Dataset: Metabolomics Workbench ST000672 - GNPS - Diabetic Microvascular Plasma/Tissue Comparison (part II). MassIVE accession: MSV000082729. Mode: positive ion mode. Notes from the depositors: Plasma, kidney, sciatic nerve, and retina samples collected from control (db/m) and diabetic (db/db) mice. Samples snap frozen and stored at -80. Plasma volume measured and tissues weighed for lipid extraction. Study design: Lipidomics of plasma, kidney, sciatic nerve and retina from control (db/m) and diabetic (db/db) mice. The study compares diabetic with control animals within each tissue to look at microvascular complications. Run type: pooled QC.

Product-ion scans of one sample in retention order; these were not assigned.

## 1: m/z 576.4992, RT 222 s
strong (>30%): 279.2309 559.4700 576.4927
medium (5-30%): 523.4518 541.4616
weak (<5%): 305.2488 447.3465 461.3671

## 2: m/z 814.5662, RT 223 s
strong (>30%): 796.5488 814.5572
medium (5-30%): 184.0729 778.5361
weak (<5%): 413.2650 414.2679 644.4164 754.3304

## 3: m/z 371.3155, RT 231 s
strong (>30%): 59.0625 111.0435 129.0540 371.3145
medium (5-30%): 59.0707 88.1155 101.0625 229.1145 259.1905 355.0616

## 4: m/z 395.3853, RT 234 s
strong (>30%): 152.0313 335.3454 350.3455 377.3374
medium (5-30%): 57.0730 151.0276 153.0317 153.0420 196.1235 377.3685

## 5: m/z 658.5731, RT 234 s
strong (>30%): 598.4201
medium (5-30%): 100.1121 317.1818 318.1833 319.1965 320.1939 597.4236
weak (<5%): 88.1117 538.2823 616.4432

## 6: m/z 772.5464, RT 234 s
strong (>30%): 754.5388 772.5437
medium (5-30%): 184.0725 712.3427
weak (<5%): 413.2639 668.3451 668.3683

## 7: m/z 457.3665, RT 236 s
strong (>30%): 397.2891 457.3652
medium (5-30%): 173.0419 207.0997 285.1656 303.2289
weak (<5%): 155.0327 305.2423 323.2232 440.3713

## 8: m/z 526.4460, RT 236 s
strong (>30%): 88.1139 526.4456
medium (5-30%): 184.0715 185.0781 473.4409 491.4429 508.3648
weak (<5%): 104.1051 135.0688 509.3719

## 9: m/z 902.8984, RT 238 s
strong (>30%): 885.3647 886.3671
medium (5-30%): 767.2873 768.2909 808.3221
weak (<5%): 649.2108 689.2429 807.3193 887.3705

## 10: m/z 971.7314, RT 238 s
strong (>30%): 581.4545
medium (5-30%): 413.2643 886.3666 971.7228

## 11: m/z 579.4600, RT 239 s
strong (>30%): 579.4560
medium (5-30%): 543.4702 561.4866 562.4904
weak (<5%): 279.2354 281.2461 391.3575 515.4695 544.4696 544.4883

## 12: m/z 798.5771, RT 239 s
strong (>30%): 391.2845 780.5525
medium (5-30%): 149.0229 167.0340 184.0730 279.1593
weak (<5%): 261.1467

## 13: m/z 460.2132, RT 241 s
strong (>30%): 119.0867 460.2108
medium (5-30%): 91.0578 197.0463 199.0117 375.1378 377.0464 377.0612
weak (<5%): 65.0373 83.0533

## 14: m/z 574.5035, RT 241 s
strong (>30%): 437.4362 557.4590
medium (5-30%): 401.4131 419.4241 465.4319 521.4453 539.4370 539.4634
weak (<5%): 241.2117 367.3550

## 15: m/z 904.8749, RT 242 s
strong (>30%): 887.3709 888.3746
medium (5-30%): 769.2937 809.3253 885.3652 886.3695 904.8649
weak (<5%): 768.2881 770.2941 889.3705

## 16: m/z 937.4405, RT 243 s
strong (>30%): 885.3622
medium (5-30%): 767.2892 886.3651 902.3870 903.3903
weak (<5%): 88.1116 649.2049 807.3150 886.4216 937.4291

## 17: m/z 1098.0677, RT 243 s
strong (>30%): 885.3655 886.3690
medium (5-30%): 887.3615 902.3907 902.8924 903.3911
weak (<5%): 391.2829 767.2885 768.2899 807.3178

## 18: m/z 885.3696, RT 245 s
strong (>30%): 885.3643
medium (5-30%): 649.2097 689.2412 767.2877 807.3189
weak (<5%): 119.0860 571.1635 611.1945 729.2729 882.5359

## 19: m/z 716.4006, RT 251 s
strong (>30%): 699.3691 716.3940
medium (5-30%): 119.0857 431.2270 563.2831 565.2776 565.3012 593.3832 680.3961 699.5179

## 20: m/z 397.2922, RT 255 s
strong (>30%): 397.2916
medium (5-30%): 155.0327 173.0434 256.9585 285.1653 310.2539
weak (<5%): 59.0636 88.1130 276.9474

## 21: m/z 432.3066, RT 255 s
strong (>30%): 432.3018
medium (5-30%): 88.1133 102.1292 119.0843 175.1537 203.1748 340.2452 415.2025 415.2463
weak (<5%): 131.0804

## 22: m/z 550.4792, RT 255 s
strong (>30%): 318.1076 490.2573 497.4333 515.4518 533.4518
medium (5-30%): 88.1129 165.0916 307.2617 317.1050 487.4621

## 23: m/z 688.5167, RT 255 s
strong (>30%): 688.5154
medium (5-30%): 503.3094 625.4139
weak (<5%): 133.0861 177.1147 599.4310 611.4781 625.4396 625.4776 628.3016

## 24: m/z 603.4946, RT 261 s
strong (>30%): 603.4902
medium (5-30%): 544.3366
weak (<5%): 322.2375 323.2415 324.2085 413.2659 518.3181 526.2141 585.5088 586.4799

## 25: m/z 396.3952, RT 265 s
strong (>30%): 59.0635 396.3986
medium (5-30%): 88.1093 295.1975 351.3406 361.3076 379.3027
weak (<5%): 379.3178

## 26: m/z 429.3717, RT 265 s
strong (>30%): 429.3694
medium (5-30%): 102.1275 184.0756 205.1264 271.1604 369.1487
weak (<5%): 88.1214 412.2632

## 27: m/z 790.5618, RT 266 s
strong (>30%): 772.5455 790.5522
medium (5-30%): 184.0722 756.5511
weak (<5%): 222.0882 537.3347 702.4706 754.5251 755.5355 773.5522

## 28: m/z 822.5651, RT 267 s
strong (>30%): 804.5500 822.5594
medium (5-30%): 184.0730
weak (<5%): 639.4930 763.4824

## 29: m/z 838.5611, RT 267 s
strong (>30%): 838.5517
medium (5-30%): 184.0743 779.4708 804.5516 820.5430
weak (<5%): 750.4712 752.4875 779.4980 802.5319 820.5798

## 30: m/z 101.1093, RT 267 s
strong (>30%): 59.0628 101.1095
medium (5-30%): 56.0613 84.0913
weak (<5%): 55.0579 55.0661
